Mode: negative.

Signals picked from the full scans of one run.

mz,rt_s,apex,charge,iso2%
707.470,944,1.1e2,-,-
355.166,950,7.8e1,-,-
465.345,951,7.0e1,-,-
409.281,952,1.4e2,-,-
465.352,953,6.7e1,-,-
959.602,957,8.9e1,-,-
453.341,958,1.1e2,1,-
707.482,960,1.0e2,-,-
409.281,963,1.2e2,1,-
451.341,963,8.2e1,-,-
200.865,965,1.5e2,-,-
707.470,967,8.4e1,-,-
707.478,969,9.8e1,-,-
481.338,973,2.1e2,1,10
655.514,975,2.0e2,1,-
200.862,975,1.6e2,-,-
707.469,975,7.4e1,-,-
451.332,976,8.3e1,-,-
1133.872,976,7.3e1,-,-
451.342,980,1.0e2,-,-
627.450,980,9.5e1,-,-
199.857,982,7.6e1,-,-
683.512,983,1.4e3,1,-
685.518,985,2.4e2,1,-
1133.859,985,9.5e1,-,-
1133.873,986,9.7e1,-,-
423.333,987,2.1e2,1,-
495.318,987,1.5e2,1,-
117.928,989,7.4e1,-,-
980.791,991,7.0e1,-,-
572.433,995,3.1e3,1,10
613.467,995,1.4e2,-,-
451.320,996,2.4e3,-,-
452.331,996,1.0e3,-,-
966.802,997,7.2e1,-,-
467.360,998,2.8e2,1,-
711.513,999,1.4e2,1,-
966.816,1001,9.8e1,-,-
845.621,1001,8.0e1,1,-
465.344,1003,1.1e2,-,-
697.502,1005,8.1e1,-,-
1107.882,1005,1.0e2,-,-
967.800,1006,7.1e1,-,-
1107.871,1008,1.2e2,-,-
998.818,1010,7.3e1,-,-
574.446,1011,7.5e1,-,-
465.344,1011,1.9e2,-,-
951.789,1011,1.3e2,-,-
1136.875,1011,8.8e1,-,-
1148.879,1011,8.6e1,-,-
685.514,1011,7.6e1,-,-
901.684,1012,6.8e2,1,29
887.700,1012,2.4e2,1,-
789.560,1012,7.0e1,1,-
966.802,1013,1.5e2,-,-
805.626,1013,9.5e1,-,-
1092.858,1014,7.0e1,-,-
437.346,1015,1.2e3,1,7
698.523,1016,1.0e2,-,-
791.505,1020,2.3e2,1,-
679.422,1020,6.9e1,-,-
571.387,1021,1.1e2,-,-
873.683,1022,1.3e2,1,-
725.525,1022,7.6e1,1,-
1034.794,1022,7.4e1,-,-
965.806,1022,2.8e2,1,36
669.519,1022,1.6e2,1,32
997.810,1022,1.5e2,1,-
888.698,1022,1.5e2,1,-
915.692,1022,1.4e2,1,-
952.788,1022,1.4e2,-,-
1148.870,1022,1.3e2,1,-
698.513,1022,9.6e1,-,-
1089.844,1022,8.4e1,1,-
831.616,1022,8.3e1,-,-
574.444,1022,6.7e1,-,-
1120.882,1023,1.2e3,1,18
1133.865,1023,5.6e2,1,45
979.790,1023,4.1e2,1,34
585.371,1023,1.9e2,-,-
951.796,1023,1.8e2,-,-
684.514,1023,1.6e2,1,19
815.604,1023,1.3e2,1,-
1108.869,1023,1.1e2,1,-
873.688,1023,9.7e1,-,-
805.634,1023,9.7e1,-,-
1131.855,1023,7.8e1,-,-
1047.779,1023,7.5e1,-,-
985.810,1023,7.2e1,1,-
627.451,1023,6.6e1,-,-
465.327,1023,3.8e3,-,-
466.341,1023,1.9e3,1,-
1091.849,1023,1.3e2,-,-
1000.829,1023,7.2e1,-,-
1295.940,1023,7.0e1,1,48
100.934,1024,3.0e2,-,-
565.277,1024,1.1e2,-,-
954.682,1024,7.3e1,-,-
1063.813,1025,6.6e1,-,-
479.321,1025,1.2e3,1,-
1148.877,1026,1.2e2,-,-
916.696,1026,7.6e1,-,-
684.520,1027,1.0e2,-,-
200.864,1027,8.6e1,-,-
860.602,1027,7.2e1,-,-
699.509,1027,2.8e2,1,19
1033.773,1027,7.8e1,-,-
859.606,1028,9.9e1,-,-
697.518,1029,3.0e2,1,-
952.801,1029,1.0e2,-,-
805.620,1029,9.3e1,-,-
1092.864,1029,8.4e1,-,-
571.385,1030,1.4e2,-,-
481.339,1031,1.5e2,1,-
117.929,1031,8.4e1,-,-
451.356,1032,1.4e3,1,-
112.988,1032,1.3e2,-,-
599.381,1032,1.1e2,1,-
1092.846,1032,8.4e1,-,-
1047.798,1032,6.6e1,-,-
684.510,1034,9.2e1,-,-
951.786,1034,1.7e2,-,-
1161.890,1034,6.6e1,-,-
887.682,1035,8.4e1,-,-
479.346,1036,3.5e2,1,-
1033.787,1036,8.1e1,-,-
1123.890,1036,8.0e1,-,-
998.806,1037,7.1e1,-,-
806.637,1038,6.8e1,-,-
699.509,1039,7.2e1,-,-
669.530,1039,1.7e3,1,15
769.459,1039,7.7e1,-,-
1136.870,1040,8.6e1,1,-
527.454,1040,1.6e2,1,-
1141.855,1040,7.1e1,-,-
902.684,1041,8.7e1,-,-
915.689,1043,8.1e1,-,-
1117.850,1043,6.7e1,-,-
1149.868,1043,8.7e1,-,-
134.899,1043,7.1e1,-,-
1089.837,1043,7.0e1,1,-
902.701,1044,7.4e1,-,-
829.628,1044,6.9e1,-,-
684.518,1044,1.1e2,-,-
1123.879,1044,8.0e1,-,-
806.639,1044,6.9e1,-,-
1091.853,1045,1.2e2,-,-
1034.785,1045,6.7e1,1,-
916.699,1046,7.3e1,1,-
1136.872,1047,9.0e1,-,-
697.522,1047,4.2e2,1,23
845.628,1048,8.4e1,-,-
200.864,1048,7.6e1,-,-
1092.852,1048,9.6e1,-,-
916.695,1048,6.8e1,-,-
806.635,1050,7.4e1,-,-
1033.787,1051,8.4e1,-,-
805.629,1052,1.1e2,-,-
465.354,1053,4.3e2,-,-
917.687,1053,7.2e1,-,-
1123.881,1055,7.5e1,-,-
1141.869,1055,7.0e1,-,-
1000.818,1055,6.6e1,-,-
203.875,1056,1.3e2,-,-
114.939,1057,2.4e2,-,-
205.873,1057,1.4e2,-,-
214.840,1057,7.3e1,-,-
1092.853,1057,1.0e2,-,-
967.802,1057,7.1e1,-,-
669.501,1058,1.1e3,1,15
997.812,1058,1.2e2,-,-
1089.850,1058,7.3e1,1,-
437.355,1058,6.6e1,-,-
769.435,1059,7.3e1,-,-
691.474,1059,6.8e1,-,-
685.525,1059,3.4e2,1,-
1108.882,1059,1.9e2,-,-
573.442,1059,1.1e2,-,-
1148.890,1059,1.0e2,-,-
998.806,1060,7.4e1,-,-
1000.811,1060,7.5e1,-,-
998.821,1060,7.2e1,-,-
465.345,1061,2.3e2,-,-
902.698,1061,8.6e1,1,-
452.347,1061,8.0e1,-,-
885.686,1061,2.7e2,1,-
916.679,1061,1.7e2,-,-
1142.868,1061,7.6e1,-,-
918.684,1061,7.0e1,-,-
981.798,1062,1.3e2,-,-
1118.874,1062,7.4e1,-,-
952.794,1062,1.1e2,-,-
529.433,1063,4.9e2,1,-
1105.872,1064,1.5e3,1,37
915.671,1064,2.4e2,-,-
887.682,1064,2.1e2,1,24
917.678,1064,1.3e2,-,-
1149.875,1064,7.9e1,1,52
671.526,1064,7.0e1,-,-
1119.878,1064,1.4e3,-,-
